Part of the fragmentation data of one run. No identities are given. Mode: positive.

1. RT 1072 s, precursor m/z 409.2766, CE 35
strong (>30%): 349.0291 391.0767
medium (5-30%): 131.0247 211.0461 233.1849 279.2821 287.1489 293.1311 306.9695 319.1104 333.1404 337.1286 347.0469 351.2176 363.1105 367.2894 379.0695 381.7379
weak (<5%): 187.0371 230.9103 263.0121 269.2567 284.7462 289.2885 338.9801

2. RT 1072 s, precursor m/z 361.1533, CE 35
strong (>30%): 324.8743 325.9041 343.1131
medium (5-30%): 144.8522 198.9789 227.0867 231.2316 254.8612 269.2823 273.1331 279.8359 301.0595 307.8573 314.6647 317.0291 341.4010 343.9579
weak (<5%): 181.0726 260.0724 270.8040 290.8600 293.1451 299.2336 319.1723 352.8109

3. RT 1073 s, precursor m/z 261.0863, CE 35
strong (>30%): 130.9399
medium (5-30%): 215.1301 243.1777

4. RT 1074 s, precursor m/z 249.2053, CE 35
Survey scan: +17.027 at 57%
strong (>30%): 114.8847 172.9682 231.0877
medium (5-30%): 87.0181 101.0277 116.9099 174.9417 189.0216 203.0531
weak (<5%): 118.9342 151.0803

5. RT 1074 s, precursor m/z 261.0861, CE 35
strong (>30%): 131.0029
medium (5-30%): 215.1598 243.1529

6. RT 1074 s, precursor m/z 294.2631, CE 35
strong (>30%): 249.1223
medium (5-30%): 276.0280
weak (<5%): 177.0403 250.0554

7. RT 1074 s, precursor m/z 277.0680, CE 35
strong (>30%): 235.0953 259.0732
medium (5-30%): 230.8667
weak (<5%): 177.0886 204.9944 216.7941 221.0685 229.1706 233.1172

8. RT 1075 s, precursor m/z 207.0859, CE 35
strong (>30%): 150.9948 170.8754 188.9290
medium (5-30%): 88.9860 118.9868 126.9251 128.9269 133.0548 144.9180 146.9912 160.9854
weak (<5%): 110.9851 142.9808 178.9255

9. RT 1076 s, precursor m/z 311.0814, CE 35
strong (>30%): 180.9789
medium (5-30%): 162.8987 235.0175 292.9745

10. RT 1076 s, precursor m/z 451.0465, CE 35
strong (>30%): 288.9668 321.0245 353.1444 359.1520 390.9406 433.0056
medium (5-30%): 157.0421 185.2292 199.0516 241.1497 245.1107 260.7089 265.2589 270.7549 293.2399 301.2583 317.1264 319.2070 327.3805 391.7027 405.2580 406.9643 415.0077
weak (<5%): 159.0900 251.2626 275.2097 286.9251 303.1415 307.2203

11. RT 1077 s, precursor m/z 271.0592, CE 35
strong (>30%): 203.0251 253.0390
medium (5-30%): 152.9341 177.1180 225.2744 229.0866 229.9881 243.0504 252.0635
weak (<5%): 151.1788 183.0781 197.1084 211.0809 235.0429

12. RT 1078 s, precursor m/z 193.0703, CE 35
strong (>30%): 146.8991 156.9783 174.9459
medium (5-30%): 128.9368 163.1274 164.8232

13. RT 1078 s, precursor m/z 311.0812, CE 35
strong (>30%): 180.9409
medium (5-30%): 163.0385 235.1010 293.0092

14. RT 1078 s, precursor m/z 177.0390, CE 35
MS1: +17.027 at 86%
strong (>30%): 140.9267
medium (5-30%): 94.9294 128.9922 158.9037

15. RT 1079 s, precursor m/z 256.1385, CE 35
strong (>30%): 123.9168 212.1676 238.0155 238.9615
medium (5-30%): 115.9789 130.0475 162.0966 186.1867 191.0361 210.1265 211.0965 214.2265 214.9241 219.9237 220.9740
weak (<5%): 131.0889 144.0534 148.9635 188.2209 193.9268 200.0952 213.0424 226.1358 227.7498 229.2263

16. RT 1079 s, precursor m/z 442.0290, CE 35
strong (>30%): 293.0942 325.2520 353.6671 383.2202 395.9068
medium (5-30%): 226.1904 231.0977 259.2563 295.1014 323.9713 338.1688 352.8281 367.8290 378.2684 380.9772 407.1225 414.0613 423.9505

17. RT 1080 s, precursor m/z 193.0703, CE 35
strong (>30%): 146.8349 156.8593
medium (5-30%): 129.0096 165.0158 174.9526
weak (<5%): 163.0085

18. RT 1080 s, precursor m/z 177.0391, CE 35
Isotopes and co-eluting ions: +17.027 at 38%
strong (>30%): 140.9955
medium (5-30%): 94.9025 128.9512 158.8880

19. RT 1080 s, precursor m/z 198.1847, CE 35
strong (>30%): 68.9849 80.9949 82.9299 93.0018 95.0219 97.0329 107.0063 111.0560 114.0404 121.0619 162.9704 180.0988
medium (5-30%): 66.9825 70.9995 72.0325 79.0151 85.0231 86.0437 100.0530 109.0977 124.0657 125.0748 128.0332 135.0497 142.0445 156.1445 157.0158 181.1664 198.1880
weak (<5%): 122.9044 139.0360 152.0806

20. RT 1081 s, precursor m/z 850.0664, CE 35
strong (>30%): 646.5835

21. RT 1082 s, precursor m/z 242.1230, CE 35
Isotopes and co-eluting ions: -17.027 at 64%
strong (>30%): 182.9304 224.0680 225.0602
medium (5-30%): 84.9706 128.0411 188.8808 196.1771 197.1100 197.9279 206.0139 206.9280 214.0262
weak (<5%): 84.0283 133.0412 154.0459 165.0208

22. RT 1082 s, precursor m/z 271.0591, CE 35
strong (>30%): 203.0445 253.0035
medium (5-30%): 146.9088 152.9718 163.0379 176.9693 211.0934 225.0629 229.1323 230.0323 235.2427 243.1551
weak (<5%): 123.0264 144.9178 150.9573 153.9071 189.0780 192.9744 201.1409 227.1504 241.0018

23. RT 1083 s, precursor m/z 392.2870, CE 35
strong (>30%): 148.9205 149.9453
medium (5-30%): 166.9185 167.9742 259.7424 260.9562 261.7171 279.2289 280.0874 333.2595 374.1468
weak (<5%): 188.0062 251.0674 329.8276 346.1104 348.2395 364.3155 365.3122 375.2561

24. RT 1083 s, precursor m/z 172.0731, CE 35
strong (>30%): 154.1332
medium (5-30%): 90.0799 131.0865 144.0081 148.1105 153.0820 154.9917 160.0274
weak (<5%): 55.9991 81.9379 125.9091 128.1169 141.8627

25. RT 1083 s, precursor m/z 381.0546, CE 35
strong (>30%): 201.0705 218.9133 319.0647 362.9586
medium (5-30%): 131.0026 206.9880 233.0051 247.0768 290.9045 293.2892 299.3178 321.0991 336.9577 345.1689 349.1201 353.3483
weak (<5%): 158.8630 237.1867 245.1419 250.8281 259.0185 275.1613 317.0861 335.0300 339.0890

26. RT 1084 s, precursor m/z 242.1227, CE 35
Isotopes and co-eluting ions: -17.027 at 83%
strong (>30%): 183.0896 197.0113 223.9804 225.0470
medium (5-30%): 129.1182 132.0011 176.8414 188.9534 196.0761 201.0135 206.1477 206.9717 213.9784 221.1551
weak (<5%): 83.9584 94.9772 127.8622 157.0976 163.1158 168.0679 169.1324 169.8403 200.0319 213.0206

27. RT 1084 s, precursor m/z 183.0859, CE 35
strong (>30%): 148.0616 165.9418
medium (5-30%): 129.9240 138.1370 141.8533 142.9210 155.8667 160.9117
weak (<5%): 124.8913 140.0292

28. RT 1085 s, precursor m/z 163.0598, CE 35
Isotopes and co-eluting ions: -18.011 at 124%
strong (>30%): 117.0248 121.0401 144.9428
medium (5-30%): 102.9166 107.0766 131.0290 135.0673

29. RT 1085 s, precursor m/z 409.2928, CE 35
strong (>30%): 391.0748
medium (5-30%): 131.0890 194.9068 278.7329 289.0788 305.2304 310.9553 314.0724 318.9123 346.9932 349.1590 351.3614 361.3110 362.9977 365.2286 373.3585 379.1431 381.4163
weak (<5%): 256.3123 260.9662 273.1559 277.0853 350.1939 366.3027 393.4737

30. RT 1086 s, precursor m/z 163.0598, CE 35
strong (>30%): 117.0052 121.0292 144.9606
medium (5-30%): 102.9321 107.0547 131.0311 134.8377

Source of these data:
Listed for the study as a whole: Petroselinum crispum, blank sample
Instrument: LTQ-FT (Thermo Fisher Scientific)
Sample: cultivar: Paramount; tissue: shoot; organism: Petroselinum crispum
Dataset: LC-MS analysis of parsley
